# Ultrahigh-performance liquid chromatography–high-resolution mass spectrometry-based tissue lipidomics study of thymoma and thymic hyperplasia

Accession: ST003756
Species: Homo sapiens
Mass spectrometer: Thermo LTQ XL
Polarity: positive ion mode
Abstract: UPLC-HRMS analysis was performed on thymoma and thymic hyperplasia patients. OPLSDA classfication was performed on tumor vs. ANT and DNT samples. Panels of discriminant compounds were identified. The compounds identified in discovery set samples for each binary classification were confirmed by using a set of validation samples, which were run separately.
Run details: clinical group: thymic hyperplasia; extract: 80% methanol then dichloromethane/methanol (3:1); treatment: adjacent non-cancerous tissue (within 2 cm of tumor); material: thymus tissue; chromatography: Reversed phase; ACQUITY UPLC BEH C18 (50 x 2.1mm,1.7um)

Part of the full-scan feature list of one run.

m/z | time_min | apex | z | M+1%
705.541 | 15.37 | 2.9e3 | - | -
981.276 | 15.38 | 8.5e3 | 1 | 74
783.588 | 15.38 | 5.0e3 | - | -
710.602 | 15.38 | 4.7e3 | - | -
100.075 | 15.38 | 4.0e3 | - | -
843.729 | 15.40 | 3.1e4 | 1 | 48
980.275 | 15.40 | 7.8e3 | - | -
632.631 | 15.40 | 6.3e3 | - | -
672.624 | 15.40 | 5.3e3 | - | -
966.075 | 15.40 | 5.2e3 | - | -
911.716 | 15.40 | 4.9e3 | - | -
768.670 | 15.40 | 3.1e3 | - | -
790.691 | 15.42 | 3.0e4 | 1 | 55
767.614 | 15.42 | 6.3e3 | 1 | 57
922.726 | 15.42 | 4.3e3 | - | -
714.652 | 15.42 | 4.2e3 | - | -
618.298 | 15.42 | 3.1e3 | - | -
959.806 | 15.42 | 2.9e3 | - | -
894.721 | 15.43 | 1.0e4 | - | -
841.687 | 15.43 | 4.4e3 | - | -
784.593 | 15.43 | 3.4e3 | - | -
328.284 | 15.43 | 3.2e3 | - | -
241.522 | 15.43 | 2.9e3 | - | -
782.685 | 15.45 | 4.6e3 | - | -
933.808 | 15.45 | 4.1e3 | - | -
898.723 | 15.45 | 4.1e3 | - | -
830.662 | 15.47 | 7.2e3 | 1 | 51
385.359 | 15.47 | 6.3e3 | - | -
835.619 | 15.47 | 4.6e3 | - | -
793.628 | 15.47 | 3.9e3 | - | -
259.966 | 15.47 | 3.7e3 | - | -
902.779 | 15.47 | 3.6e3 | - | -
753.678 | 15.47 | 3.2e3 | - | -
710.608 | 15.47 | 3.0e3 | - | -
814.691 | 15.48 | 3.9e4 | - | -
842.721 | 15.48 | 1.8e4 | - | -
919.734 | 15.48 | 1.0e4 | - | -
868.706 | 15.48 | 6.3e3 | - | -
870.721 | 15.48 | 6.2e3 | - | -
835.719 | 15.48 | 6.1e3 | - | -
180.081 | 15.48 | 4.4e3 | - | -
883.677 | 15.48 | 4.2e3 | 1 | 78
809.603 | 15.48 | 4.2e3 | - | -
806.685 | 15.50 | 1.8e4 | 1 | 51
893.718 | 15.50 | 1.4e4 | - | -
832.700 | 15.50 | 8.0e3 | 1 | 56
429.377 | 15.50 | 6.7e3 | - | -
434.323 | 15.50 | 6.3e3 | - | -
885.693 | 15.50 | 4.9e3 | - | -
483.454 | 15.50 | 3.4e3 | - | -
970.842 | 15.50 | 3.3e3 | - | -
877.769 | 15.50 | 3.3e3 | - | -
896.737 | 15.52 | 1.1e4 | - | -
921.750 | 15.52 | 1.0e4 | 1 | 78
855.740 | 15.52 | 4.9e3 | - | -
910.806 | 15.52 | 4.3e3 | - | -
966.092 | 15.52 | 4.2e3 | - | -
968.825 | 15.52 | 3.5e3 | - | -
430.398 | 15.52 | 3.3e3 | - | -
125.070 | 15.52 | 3.2e3 | - | -
429.435 | 15.52 | 3.0e3 | - | -
194.117 | 15.52 | 2.9e3 | - | -
936.711 | 15.52 | 2.9e3 | - | -
724.643 | 15.53 | 8.7e3 | 1 | 37
894.798 | 15.53 | 8.3e3 | - | -
385.340 | 15.53 | 6.7e3 | - | -
200.157 | 15.53 | 3.3e3 | - | -
937.824 | 15.53 | 3.1e3 | - | -
879.784 | 15.53 | 3.1e3 | - | -
880.758 | 15.53 | 2.9e3 | - | -
184.170 | 15.55 | 3.0e4 | - | -
869.719 | 15.55 | 8.5e3 | - | -
912.713 | 15.55 | 7.3e3 | - | -
751.664 | 15.55 | 5.6e3 | - | -
910.695 | 15.55 | 5.3e3 | - | -
819.646 | 15.55 | 4.1e3 | - | -
284.331 | 15.55 | 2.9e3 | - | -
942.811 | 15.56 | 2.6e4 | 1 | 77
916.737 | 15.56 | 9.7e3 | 1 | 54
776.675 | 15.56 | 7.8e3 | - | -
272.938 | 15.56 | 5.8e3 | - | -
920.736 | 15.56 | 5.3e3 | - | -
861.635 | 15.56 | 4.5e3 | 1 | 67
384.312 | 15.56 | 3.9e3 | - | -
338.327 | 15.58 | 7.4e3 | 1 | 34
935.709 | 15.58 | 5.9e3 | - | -
845.662 | 15.58 | 5.5e3 | - | -
178.037 | 15.58 | 4.3e3 | - | -
682.487 | 15.58 | 3.9e3 | - | -
407.332 | 15.60 | 2.9e4 | 1 | 11
130.086 | 15.60 | 7.6e3 | - | -
836.745 | 15.60 | 4.0e3 | - | -
428.392 | 15.60 | 3.4e3 | - | -
750.659 | 15.61 | 1.1e4 | - | -
887.651 | 15.61 | 9.3e3 | 1 | 53
429.383 | 15.61 | 5.8e3 | - | -
664.658 | 15.61 | 5.3e3 | 1 | 56
384.306 | 15.61 | 3.7e3 | - | -
871.677 | 15.63 | 9.8e3 | 1 | 50
200.149 | 15.63 | 9.1e3 | - | -
